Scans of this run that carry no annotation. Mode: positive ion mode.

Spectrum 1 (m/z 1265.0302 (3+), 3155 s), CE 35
1909.3500, 74
1918.1257, 13
1939.4344, 17
1942.9352, 14
1944.9241, 13
1955.3800, 28
1963.1195, 14
1968.3829, 36
1975.0120, 34
1977.9142, 12
1979.8756, 13
1983.5680, 14
1988.9875, 14
1997.7631, 100

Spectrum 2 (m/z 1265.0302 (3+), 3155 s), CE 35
827.3579, 12
1775.5834, 14
1919.4753, 54
1948.6591, 100
1949.9406, 16
1958.9786, 20
1961.0133, 22
1971.8500, 42
1972.6633, 18
1976.1384, 89
1977.3024, 33
1991.0665, 68
1995.4393, 19
1996.6732, 17

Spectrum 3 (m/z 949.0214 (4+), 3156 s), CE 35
827.4413, 5
929.8729, 6
930.5789, 6
968.2863, 30
989.7344, 14
1032.6783, 10
1177.8895, 4
1184.0659, 6
1484.1085, 11
1936.0853, 6
1952.3108, 6
1967.4291, 22
1971.0505, 8
1982.6947, 100

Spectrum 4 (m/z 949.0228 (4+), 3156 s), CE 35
1861.2683, 32
1910.6843, 52
1935.3002, 91
1952.5154, 100
1956.9465, 42
1967.1215, 93
1967.9177, 42
1973.5120, 34
1975.7838, 47
1982.7190, 45
1991.6141, 82
1992.8627, 40
1995.5892, 96
1999.2797, 95

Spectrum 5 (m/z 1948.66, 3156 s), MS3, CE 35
1865.0051, 49
1882.8594, 66
1885.6375, 62
1889.5178, 23
1896.2502, 64
1901.7874, 21
1904.9167, 66
1906.0642, 34
1908.9915, 34
1914.8074, 100
1916.1130, 24
1920.2639, 96
1933.6267, 26
1937.4758, 57

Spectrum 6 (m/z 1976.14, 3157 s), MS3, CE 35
1839.9158, 35
1884.4146, 28
1890.1646, 41
1922.7207, 29
1928.6658, 16
1931.8069, 93
1949.3540, 21
1950.0293, 15
1952.7646, 88
1954.1912, 39
1961.9209, 71
1963.6279, 100
1970.6787, 72
1971.3865, 93

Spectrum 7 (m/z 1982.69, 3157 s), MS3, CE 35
1832.9939, 5
1843.8887, 13
1864.0693, 8
1919.4448, 11
1927.1726, 20
1934.3328, 49
1935.1028, 9
1948.9954, 66
1963.7649, 100
1965.6680, 46
1966.4285, 14
1971.3667, 19
1973.2361, 16
1974.1423, 6

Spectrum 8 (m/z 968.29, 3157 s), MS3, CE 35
365.5360, 29
445.0132, 25
453.3187, 26
560.3007, 21
615.1606, 63
706.4916, 25
737.4175, 100
753.4616, 26
786.3778, 24
818.5356, 66
821.7604, 31
831.4903, 20
861.2325, 38
864.5896, 55

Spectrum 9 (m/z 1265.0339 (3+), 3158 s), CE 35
1781.6190, 74
1879.0443, 13
1925.2826, 11
1931.4030, 9
1934.3903, 35
1952.2772, 23
1956.2130, 16
1957.3339, 13
1966.1990, 100
1968.0607, 81
1969.7030, 26
1974.4392, 30
1990.4576, 52
1994.1742, 11

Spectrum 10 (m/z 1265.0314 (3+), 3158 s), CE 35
1840.6361, 9
1895.4208, 53
1912.3546, 24
1926.6425, 42
1937.6863, 16
1962.7875, 7
1974.9812, 10
1977.3812, 100
1982.8157, 21
1987.3124, 5
1988.0590, 13
1990.3917, 11
1991.6223, 15
1998.9520, 8

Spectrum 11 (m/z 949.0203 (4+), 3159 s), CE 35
827.5648, 35
968.2842, 100
989.7632, 44
1032.5800, 30
1183.9933, 43
1923.7289, 30
1934.7146, 43
1963.4833, 43
1982.1593, 57
1982.8690, 34
1984.2557, 72
1990.7157, 34
1992.8136, 58
1995.9213, 44

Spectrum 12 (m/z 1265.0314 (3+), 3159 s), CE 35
827.5721, 42
1484.3613, 80
1827.5507, 24
1908.5521, 30
1922.1638, 21
1929.1871, 30
1952.9889, 28
1959.7106, 22
1961.0228, 100
1974.9872, 64
1980.3245, 24
1988.0631, 66
1992.8015, 51
1993.9524, 30

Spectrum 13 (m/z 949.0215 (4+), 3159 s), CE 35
1896.0463, 20
1902.0497, 49
1912.0765, 81
1931.5492, 93
1952.1321, 36
1966.4816, 39
1967.1793, 12
1974.0555, 18
1975.8578, 15
1985.5939, 100
1987.4220, 29
1988.4364, 33
1997.2423, 63
1998.6061, 13

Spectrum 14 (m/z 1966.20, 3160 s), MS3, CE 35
1814.3826, 6
1859.7339, 5
1879.0498, 5
1891.8657, 6
1902.6426, 9
1911.3359, 8
1931.3113, 100
1932.9226, 7
1953.6985, 7
1961.7156, 13
1963.4973, 15

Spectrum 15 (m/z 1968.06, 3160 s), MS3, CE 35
1150.1560, 8
1605.9758, 8
1798.8596, 100
1811.3904, 17
1883.0735, 22
1883.7981, 78
1888.4219, 27
1894.5796, 19
1898.0386, 14
1916.6077, 13
1927.3914, 14
1946.5713, 21
1962.3569, 30
1964.9055, 9

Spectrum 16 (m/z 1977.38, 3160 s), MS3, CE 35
1876.6838, 13
1884.4187, 8
1886.2007, 10
1888.5244, 11
1909.5664, 21
1911.5281, 35
1924.6926, 11
1943.5349, 16
1951.9419, 21
1962.3845, 67
1969.3047, 13
1970.8567, 88
1974.1907, 100
1975.0337, 25

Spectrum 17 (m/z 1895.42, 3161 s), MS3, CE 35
1685.0612, 14
1697.0480, 8
1798.3138, 100
1803.6000, 52
1805.1011, 77
1819.2999, 94
1821.6078, 8
1841.5746, 9
1844.6152, 8
1867.9132, 14
1868.8417, 9
1870.9865, 8
1879.3541, 12
1884.4794, 77

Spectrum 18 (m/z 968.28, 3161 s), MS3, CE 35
402.2922, 20
407.3161, 12
663.6636, 9
707.3120, 26
818.7538, 100
819.3693, 17
847.3958, 36
860.4749, 18
862.0091, 34
864.5378, 65
909.4296, 18
911.6570, 20
950.3044, 38
954.7831, 19

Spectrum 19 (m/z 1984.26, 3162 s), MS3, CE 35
1852.4753, 24
1886.8223, 30
1892.1946, 100
1913.4714, 18
1925.3726, 23
1928.9561, 17
1943.7971, 18
1944.7737, 16
1945.6338, 67
1953.6140, 21
1959.0786, 50
1965.2146, 43
1969.0156, 37
1984.2681, 54

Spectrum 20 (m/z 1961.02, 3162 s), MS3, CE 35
1825.3669, 14
1886.5383, 4
1895.2170, 10
1908.6611, 4
1928.0703, 23
1934.8298, 16
1937.3718, 7
1942.4097, 36
1947.9529, 8
1954.9658, 8
1957.1533, 100

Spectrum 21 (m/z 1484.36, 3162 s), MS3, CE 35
834.9675, 38
855.6846, 48
1028.8834, 84
1370.3733, 48
1466.0157, 100
1467.1534, 32

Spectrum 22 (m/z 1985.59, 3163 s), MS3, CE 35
1816.3208, 5
1901.9470, 25
1911.4092, 18
1937.5637, 7
1943.6646, 8
1945.4312, 100
1946.6145, 9
1948.7278, 5
1950.3635, 8
1965.5903, 76
1967.1409, 18
1971.1084, 6
1972.6604, 7
1975.5750, 6

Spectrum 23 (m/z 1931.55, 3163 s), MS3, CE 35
1731.8550, 11
1804.7356, 17
1843.4775, 25
1847.0024, 14
1849.5933, 29
1878.3726, 100
1887.1487, 90
1894.2427, 20
1900.6765, 20
1911.7812, 10
1915.0740, 37
1916.4016, 9
1918.6184, 15
1925.8552, 35

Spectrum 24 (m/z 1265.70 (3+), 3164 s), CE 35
1483.8912, 8
1763.7543, 7
1910.7831, 80
1921.7903, 15
1929.2296, 7
1954.3807, 100
1964.2454, 10
1973.9496, 7
1977.5828, 38
1979.8929, 9
1983.8463, 8
1986.3424, 7
1991.6166, 8
1995.5999, 6

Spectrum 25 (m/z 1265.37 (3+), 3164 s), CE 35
1860.8328, 7
1921.5090, 10
1937.7806, 12
1956.5094, 6
1958.3546, 20
1981.5525, 22
1994.4666, 4
1999.1282, 100

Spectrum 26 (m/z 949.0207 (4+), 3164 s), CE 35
583.4734, 12
827.5714, 23
930.2608, 23
956.7754, 12
968.4291, 68
989.7936, 48
1032.6304, 32
1183.8658, 34
1483.9843, 26
1934.9401, 13
1940.0109, 48
1963.1813, 51
1984.3778, 16
1988.2760, 100

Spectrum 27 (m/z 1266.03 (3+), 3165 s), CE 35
827.4379, 19
968.2587, 7
1475.2567, 9
1483.3673, 7
1484.3948, 20
1775.3959, 11
1902.9200, 100
1904.5012, 7
1931.7415, 35
1935.8923, 7
1971.4099, 15
1986.1614, 7
1989.1965, 8
1989.8688, 10

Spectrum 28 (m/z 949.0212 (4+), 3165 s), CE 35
1900.5374, 100
1918.9894, 20
1937.1437, 24
1945.1423, 58
1946.1156, 49
1948.3717, 32
1964.4475, 42
1966.6667, 71
1980.9950, 29
1990.4850, 22
1992.0964, 36
1993.3860, 23
1995.3810, 31
1996.7698, 20

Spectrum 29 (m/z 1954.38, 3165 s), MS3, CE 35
1836.7332, 7
1847.6101, 10
1869.3987, 14
1871.5728, 7
1881.4678, 11
1900.3621, 10
1901.5034, 6
1902.8767, 12
1933.9111, 13
1934.8789, 5
1945.8320, 100
1948.3374, 34
1949.0522, 9
1949.8440, 7

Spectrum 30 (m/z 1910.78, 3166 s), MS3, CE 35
1816.9055, 29
1835.3718, 56
1862.2168, 5
1872.4626, 8
1873.6121, 32
1874.9011, 5
1882.1821, 7
1883.8914, 4
1889.9741, 7
1890.8000, 100
1891.7236, 8
1894.7949, 7
1899.2249, 14
1907.6389, 7

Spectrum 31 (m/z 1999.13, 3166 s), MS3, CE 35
1946.2576, 100
1947.8945, 11
1959.1594, 5
1963.9434, 30
1967.7488, 50
1969.9800, 13
1972.0723, 78
1980.1804, 8
1991.7754, 4

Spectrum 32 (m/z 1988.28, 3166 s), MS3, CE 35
1870.0630, 96
1883.8411, 19
1903.9714, 37
1905.0291, 28
1915.9490, 13
1945.3760, 10
1950.2969, 68
1954.4949, 84
1955.1509, 18
1968.4058, 41
1975.4221, 13
1976.6155, 65
1985.1680, 100
1986.0618, 11

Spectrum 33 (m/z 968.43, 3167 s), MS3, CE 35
340.3026, 7
544.4222, 21
615.4620, 100
619.3221, 14
707.4621, 24
708.2366, 11
753.5255, 36
767.3024, 8
809.9669, 45
818.5572, 57
851.9504, 10
862.5326, 33
865.6339, 14
953.8026, 32

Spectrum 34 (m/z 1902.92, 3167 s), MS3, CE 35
1551.6854, 18
1803.2133, 65
1827.8966, 46
1842.6848, 20
1854.7272, 12
1857.1250, 7
1862.4076, 8
1865.9137, 10
1869.4856, 8
1874.5762, 56
1875.7897, 10
1888.2462, 100
1896.8217, 21
1898.6478, 58

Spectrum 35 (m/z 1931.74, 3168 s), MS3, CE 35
1589.0630, 7
1787.7637, 6
1815.6860, 5
1837.4570, 12
1867.9153, 5
1872.7048, 18
1874.2708, 5
1883.7249, 20
1885.3196, 24
1911.6099, 100
1914.7781, 34
1923.8694, 5
1924.5920, 71
1927.3809, 9

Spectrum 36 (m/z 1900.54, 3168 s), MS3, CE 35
1494.8406, 14
1697.6483, 17
1751.8301, 25
1796.0157, 55
1816.4651, 19
1837.3088, 37
1850.1266, 38
1851.0762, 23
1854.7816, 27
1859.7554, 25
1865.1772, 18
1877.5424, 100
1879.7977, 39
1888.9923, 15

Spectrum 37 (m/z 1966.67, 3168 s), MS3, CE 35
1866.3196, 12
1888.9448, 8
1896.0803, 11
1900.7715, 43
1902.0623, 6
1911.5710, 47
1914.3992, 6
1938.7903, 8
1939.4414, 10
1941.8271, 56
1945.2437, 13
1946.4617, 47
1949.9336, 100
1958.4097, 78

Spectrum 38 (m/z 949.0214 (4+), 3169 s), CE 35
583.3973, 24
827.5225, 40
930.1273, 21
968.2374, 100
989.7687, 63
1032.6130, 31
1183.8221, 33
1287.2267, 14
1483.6893, 17
1484.2990, 31
1614.8390, 12
1933.4324, 16
1934.9625, 16
1993.7566, 58

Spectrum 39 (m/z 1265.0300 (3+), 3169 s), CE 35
827.4293, 59
828.6077, 32
968.1526, 18
968.7689, 13
1032.6825, 23
1434.5858, 19
1475.2308, 15
1484.1344, 78
1484.9025, 33
1766.4381, 20
1775.4153, 23
1935.1268, 31
1936.0092, 24
1987.0660, 100

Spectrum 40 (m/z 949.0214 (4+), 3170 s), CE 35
583.3950, 25
827.4600, 56
828.4465, 16
930.1771, 23
968.2822, 100
989.8182, 81
1032.5632, 40
1033.6477, 18
1071.5413, 17
1183.8265, 42
1482.8536, 18
1483.9889, 45
1484.9132, 20
1944.9490, 21

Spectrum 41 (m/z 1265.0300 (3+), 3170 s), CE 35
1870.8224, 40
1880.0045, 96
1890.9646, 79
1897.1404, 22
1904.4259, 23
1907.9003, 22
1938.1554, 88
1942.9056, 40
1959.3969, 95
1967.5125, 100
1975.6056, 73
1980.0001, 56
1987.1199, 46
1995.9235, 20

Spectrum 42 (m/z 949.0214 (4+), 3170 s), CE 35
927.1732, 7
1486.7582, 5
1926.1285, 6
1939.1942, 20
1948.1752, 6
1953.5378, 39
1954.2762, 16
1963.8402, 69
1966.2753, 58
1970.2247, 28
1978.4496, 100
1984.4006, 13
1987.3685, 30
1989.2736, 17

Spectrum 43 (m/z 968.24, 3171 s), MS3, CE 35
407.9976, 26
444.9408, 14
606.0950, 21
609.4011, 53
615.1581, 16
634.4691, 19
736.9213, 81
772.3832, 21
818.7248, 48
836.4092, 39
847.5108, 16
864.6085, 100
865.5698, 32
868.2510, 32

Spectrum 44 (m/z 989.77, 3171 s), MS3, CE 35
526.4272, 5
706.9728, 7
725.7665, 8
734.3239, 30
743.7877, 11
760.4680, 18
762.2386, 16
933.6967, 22
961.7666, 6
968.0726, 100

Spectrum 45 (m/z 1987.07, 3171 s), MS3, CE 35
1821.7322, 11
1870.6577, 12
1925.1343, 10
1947.8325, 20
1949.2070, 8
1952.9507, 8
1955.4807, 9
1957.4302, 56
1967.6194, 11
1972.0510, 100
1973.1987, 21
1974.5564, 28
1979.7751, 8
1984.1545, 9

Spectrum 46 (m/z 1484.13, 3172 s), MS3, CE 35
589.3056, 100
777.5570, 30
872.2016, 36
925.4896, 30
1057.5458, 81
1071.8195, 56
1283.5406, 90
1429.4055, 20
1455.5884, 46
1466.6378, 63

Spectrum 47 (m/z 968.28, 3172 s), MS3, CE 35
453.4034, 18
609.5572, 21
615.1578, 51
654.7001, 19
689.4172, 19
707.4634, 36
737.1364, 46
784.7834, 17
818.5443, 84
819.2360, 52
864.4449, 100
865.5032, 31
939.5493, 16
951.4450, 17

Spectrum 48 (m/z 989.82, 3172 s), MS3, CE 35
453.0331, 5
693.6273, 21
725.7494, 9
818.4834, 11
820.8519, 7
844.3024, 6
859.7905, 16
864.6238, 22
923.7002, 15
948.3716, 6
954.5546, 6
956.3359, 9
968.1141, 100

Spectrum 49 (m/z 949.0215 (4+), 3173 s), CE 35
583.5120, 18
827.4727, 31
929.9670, 11
930.7176, 12
968.3317, 100
989.8939, 38
1032.6616, 23
1071.5200, 12
1184.0184, 33
1482.7902, 11
1483.9313, 31
1484.7355, 11
1936.0217, 10
1997.4073, 14

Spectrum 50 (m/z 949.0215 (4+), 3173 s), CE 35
583.3745, 30
827.5047, 62
930.3203, 39
968.0623, 84
968.6902, 87
989.8076, 100
1032.5822, 48
1033.7510, 24
1071.5718, 24
1184.1304, 63
1482.7042, 24
1483.9786, 79
1484.8868, 24
1982.4919, 47

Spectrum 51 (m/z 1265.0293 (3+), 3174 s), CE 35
827.5079, 93
828.5325, 38
968.3502, 34
1435.0734, 29
1484.0302, 100
1484.6312, 94
1766.5968, 41
1775.5592, 48
1936.1342, 29
1943.1395, 35
1961.5751, 32
1966.9871, 70
1984.7794, 61
1987.3693, 29

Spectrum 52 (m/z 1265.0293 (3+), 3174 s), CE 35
1888.9935, 7
1908.8014, 7
1930.8842, 12
1932.0585, 15
1942.8104, 9
1943.9374, 55
1949.7614, 7
1960.7112, 8
1986.3596, 32
1988.3049, 8
1989.0896, 20
1991.1385, 100
1995.0320, 8
1995.9591, 10

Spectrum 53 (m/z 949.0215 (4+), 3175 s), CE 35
1895.0618, 4
1934.4379, 34
1947.3490, 12
1960.9899, 100
1963.7917, 18
1966.7704, 15
1969.0104, 7
1974.8973, 11
1975.6790, 10
1989.1263, 13
1999.3805, 6

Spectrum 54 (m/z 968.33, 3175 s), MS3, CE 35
340.2400, 19
453.3103, 12
707.5807, 28
736.8895, 65
737.5558, 100
772.4575, 12
809.8112, 27
818.7666, 52
847.5737, 19
859.3223, 30
864.4708, 63
867.9827, 54
888.7108, 12
910.1396, 18

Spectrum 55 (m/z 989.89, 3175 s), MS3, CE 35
774.4294, 13
967.9586, 100
972.6835, 9

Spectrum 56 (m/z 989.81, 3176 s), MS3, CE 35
366.1877, 9
609.4629, 10
733.9177, 11
948.6106, 17
959.9644, 18
967.7865, 100
968.3933, 21
972.4972, 24

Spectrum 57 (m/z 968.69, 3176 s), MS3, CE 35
418.2980, 27
453.3927, 30
544.2120, 29
565.4968, 54
707.3784, 90
708.6325, 51
737.3449, 97
772.2288, 45
818.8098, 100
854.4885, 31
859.5454, 36
861.7014, 53
864.4171, 52
865.4767, 57

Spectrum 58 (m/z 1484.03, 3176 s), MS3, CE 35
577.4100, 25
610.5358, 13
773.6166, 27
810.6022, 15
817.8372, 17
820.5557, 22
882.8422, 8
896.1353, 10
954.6606, 25
1083.5505, 15
1429.4993, 59
1455.7238, 21
1465.6823, 100
1466.7863, 15

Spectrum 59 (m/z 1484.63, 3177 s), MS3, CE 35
621.3936, 76
654.7695, 15
776.5193, 46
865.5233, 52
874.6921, 42
1018.2911, 41
1185.6377, 56
1204.6755, 37
1239.8217, 100
1343.2356, 12
1384.8721, 51
1455.8170, 21
1465.7665, 98

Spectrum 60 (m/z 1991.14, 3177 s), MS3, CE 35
1511.7595, 9
1846.9368, 22
1870.5015, 8
1909.0073, 10
1917.7007, 8
1951.0427, 19
1952.1550, 11
1954.3499, 97
1957.6211, 11
1958.7419, 16
1963.8669, 16
1969.3909, 100
1975.0540, 24
1981.8354, 7

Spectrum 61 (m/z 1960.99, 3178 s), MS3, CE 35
1866.7039, 7
1889.7913, 8
1906.1367, 4
1910.8840, 100
1914.6870, 13
1933.4861, 5
1939.6355, 59
1948.3167, 12
1959.2812, 4

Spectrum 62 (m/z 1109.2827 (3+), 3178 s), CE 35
1889.6951, 25
1894.0691, 10
1929.2296, 8
1930.5349, 15
1934.8986, 50
1943.2823, 10
1945.1991, 10
1951.1010, 8
1960.8251, 10
1965.0608, 10
1971.7380, 8
1975.1366, 26
1989.7140, 7
1997.9362, 100

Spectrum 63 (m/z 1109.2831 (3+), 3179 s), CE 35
1806.0502, 52
1868.9802, 65
1919.8801, 65
1921.5477, 34
1922.5315, 56
1952.6703, 70
1956.5521, 79
1962.0072, 89
1966.3749, 84
1972.6379, 79
1977.1989, 78
1979.0656, 93
1995.4124, 33
1997.4724, 100

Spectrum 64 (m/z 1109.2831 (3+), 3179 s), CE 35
968.1808, 20
1071.9656, 6
1392.9210, 8
1434.6903, 8
1475.1576, 11
1484.1989, 100
1783.6097, 10
1851.5927, 14
1904.2438, 18
1955.3416, 14
1974.2841, 18
1983.1671, 7
1984.8636, 36
1991.0094, 13

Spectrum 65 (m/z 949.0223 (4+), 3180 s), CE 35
583.5284, 18
827.4278, 43
930.2075, 17
968.2038, 100
989.8066, 66
1032.6351, 28
1183.5604, 16
1184.2124, 23
1286.9396, 15
1483.8597, 23
1934.9489, 15
1940.0153, 16
1941.6726, 21
1989.4261, 17

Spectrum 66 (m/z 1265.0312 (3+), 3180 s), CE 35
827.4933, 49
828.5671, 17
968.1608, 13
1032.6332, 13
1434.8671, 14
1475.5187, 14
1484.4644, 100
1766.9869, 14
1775.4373, 22
1921.3544, 15
1934.9530, 22
1935.9735, 20
1984.2600, 19
1988.5232, 32

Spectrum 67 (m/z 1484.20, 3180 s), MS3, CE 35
949.7393, 100

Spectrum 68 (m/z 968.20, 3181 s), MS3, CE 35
303.7718, 100
319.3934, 67
689.6577, 45
758.5450, 74
885.5306, 82

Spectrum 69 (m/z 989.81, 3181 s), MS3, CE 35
293.7399, 100
551.5477, 74

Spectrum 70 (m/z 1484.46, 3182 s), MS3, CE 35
503.3016, 23
602.3915, 79
609.7320, 26
646.4785, 100
864.3763, 16
915.3669, 31
1101.5559, 31
1195.7100, 49
1240.0642, 73
1242.7179, 62
1283.7424, 31
1340.6630, 71
1429.5242, 35
1465.9370, 22

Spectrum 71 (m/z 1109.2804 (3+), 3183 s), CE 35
1847.1503, 16
1890.8274, 10
1928.6160, 16
1941.6633, 8
1951.2560, 13
1960.0950, 14
1974.2150, 10
1979.9327, 100
1981.3131, 75
1987.6276, 20
1990.6848, 87
1996.0076, 53
1998.4130, 18
1999.8036, 16

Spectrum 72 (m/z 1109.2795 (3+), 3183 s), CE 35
1916.4225, 13
1933.1418, 15
1942.6586, 100
1949.8126, 45
1963.6290, 15
1967.7688, 16
1972.2662, 12
1976.5253, 15
1977.5046, 14
1986.8212, 17
1989.1271, 15
1990.4493, 30
1996.2205, 38
1999.0105, 16

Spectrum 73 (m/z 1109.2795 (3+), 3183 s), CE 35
968.0748, 6
968.7026, 13
1032.5934, 5
1391.7391, 5
1392.9196, 6
1434.7245, 13
1475.1863, 7
1484.1642, 100
1485.1002, 7
1853.0656, 6
1935.9930, 8
1937.9471, 18
1995.4056, 5
1997.1354, 17

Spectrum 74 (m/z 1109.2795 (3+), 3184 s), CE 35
1894.3961, 4
1918.0245, 100
1925.1718, 6
1946.4167, 7
1961.4471, 23
1967.6047, 4
1984.5432, 7
1993.3093, 15

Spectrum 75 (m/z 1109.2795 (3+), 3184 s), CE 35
360.4982, 9
968.4302, 16
1435.3621, 11
1475.1693, 8
1484.1119, 34
1484.7410, 100
1920.3824, 20
1935.9656, 9
1949.1482, 12
1951.9218, 8
1953.0510, 13
1955.5602, 29
1968.2091, 10
1971.4973, 8

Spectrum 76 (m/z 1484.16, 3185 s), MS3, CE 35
751.9463, 100
778.8075, 41
1437.7891, 83

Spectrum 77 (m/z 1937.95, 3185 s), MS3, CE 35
1816.4419, 6
1818.3633, 40
1820.5515, 10
1874.7427, 6
1876.1025, 39
1887.3142, 15
1891.9282, 90
1892.7703, 6
1894.0698, 14
1896.6387, 8
1904.5955, 13
1906.7268, 8
1910.7544, 12
1913.5037, 100

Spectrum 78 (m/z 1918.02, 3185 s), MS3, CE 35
1705.1575, 12
1725.5552, 38
1800.9009, 14
1806.2742, 46
1833.3093, 13
1843.4634, 15
1845.5520, 77
1858.7847, 11
1873.3235, 36
1875.3911, 16
1879.1389, 100
1891.3765, 51
1911.6331, 20
1913.7480, 23

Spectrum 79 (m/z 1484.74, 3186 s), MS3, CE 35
953.3472, 34
1003.2318, 53
1150.3021, 69
1273.7356, 19
1297.4009, 91
1407.9053, 38
1438.6544, 100

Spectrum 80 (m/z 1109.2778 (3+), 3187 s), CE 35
1843.8025, 13
1889.8187, 19
1923.5016, 21
1928.4940, 38
1950.7689, 11
1959.9261, 13
1965.5997, 32
1970.3264, 100
1977.8351, 89
1980.6298, 38
1988.7089, 80
1993.5563, 32
1996.4127, 11
1999.5994, 11

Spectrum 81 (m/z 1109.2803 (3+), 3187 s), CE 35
1484.3721, 46
1918.7844, 33
1925.2799, 100
1935.1033, 66
1947.3771, 18
1953.8395, 48
1976.4733, 45
1978.1603, 59
1981.4447, 33
1982.2150, 20
1986.3601, 40
1988.0281, 29
1994.3112, 78
1998.1936, 49

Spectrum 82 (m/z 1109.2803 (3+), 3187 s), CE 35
968.2273, 23
1032.9449, 12
1310.8927, 19
1484.2113, 100
1485.0154, 37
1922.8591, 26
1927.6324, 16
1935.5436, 30
1937.3459, 62
1970.9877, 16
1973.1234, 14
1980.5485, 13
1987.0770, 46
1999.0255, 13

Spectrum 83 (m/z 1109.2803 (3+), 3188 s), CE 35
1860.7292, 71
1889.0188, 14
1899.9114, 40
1937.1858, 18
1946.0341, 100
1951.4296, 20
1953.6222, 17
1962.6078, 23
1971.0090, 73
1975.2076, 15
1979.7635, 45
1981.1063, 47
1983.3016, 18
1984.1649, 45

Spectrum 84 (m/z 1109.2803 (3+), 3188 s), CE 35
968.4463, 27
969.2084, 8
1391.7671, 8
1392.9684, 14
1435.2411, 18
1475.6655, 10
1484.1403, 52
1484.8453, 100
1810.6415, 9
1936.1697, 6
1941.3771, 19
1981.5468, 10
1988.5018, 14
1991.2488, 19

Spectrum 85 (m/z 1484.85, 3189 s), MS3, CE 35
760.0493, 14
1185.5646, 44
1321.5604, 38
1462.0509, 100
1466.1039, 62

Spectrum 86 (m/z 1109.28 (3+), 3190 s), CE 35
1084.0394, 7
1883.5482, 8
1884.8552, 20
1922.0857, 10
1951.3175, 100
1966.7479, 16
1971.5685, 30
1974.0535, 25
1982.0385, 32
1984.4330, 11
1987.6388, 13
1991.9166, 7
1995.2854, 6
1996.7170, 11

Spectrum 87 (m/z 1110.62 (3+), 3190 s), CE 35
968.5945, 13
969.3677, 7
1391.7307, 14
1392.7551, 8
1434.8612, 6
1475.7184, 6
1484.1471, 32
1484.7618, 100
1485.5431, 8
1857.2369, 6
1935.9597, 10
1951.1471, 6
1990.4788, 9
1998.3405, 9

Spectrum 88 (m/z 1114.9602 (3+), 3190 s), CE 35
1866.5021, 18
1935.1488, 15
1941.3578, 10
1943.2501, 15
1960.1827, 13
1962.1399, 38
1963.6727, 14
1969.1902, 25
1970.5676, 19
1975.9210, 22
1978.2618, 34
1980.6976, 10
1985.1942, 50
1989.7507, 100

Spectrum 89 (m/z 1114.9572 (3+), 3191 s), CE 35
1859.9446, 8
1868.0676, 11
1888.1776, 10
1904.3461, 12
1909.8954, 21
1937.4232, 10
1960.2478, 34
1968.7689, 15
1971.4625, 39
1974.7709, 37
1983.5286, 24
1984.6627, 13
1985.6178, 19
1989.9073, 100

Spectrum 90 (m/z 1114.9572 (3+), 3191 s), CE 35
1849.7418, 12
1900.5538, 17
1908.1000, 10
1922.3582, 17
1941.1000, 19
1945.6805, 23
1967.1652, 29
1968.8494, 100
1973.0616, 20
1976.1321, 7
1976.8468, 9
1978.2054, 25
1985.2727, 9
1989.9113, 11

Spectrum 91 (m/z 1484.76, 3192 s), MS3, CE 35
436.8278, 23
626.2272, 30
647.6246, 36
1014.4043, 42
1075.8812, 23
1170.4702, 15
1312.8412, 100
1321.4579, 24
1334.9104, 16
1384.5299, 23
1397.7362, 30
1447.9758, 49
1465.7769, 35
1466.5886, 17

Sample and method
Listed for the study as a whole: food metagenome, blank sample
MS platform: LTQ-FT (Thermo Fisher Scientific)
Run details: organism: food metagenome; food: Yogurt
Data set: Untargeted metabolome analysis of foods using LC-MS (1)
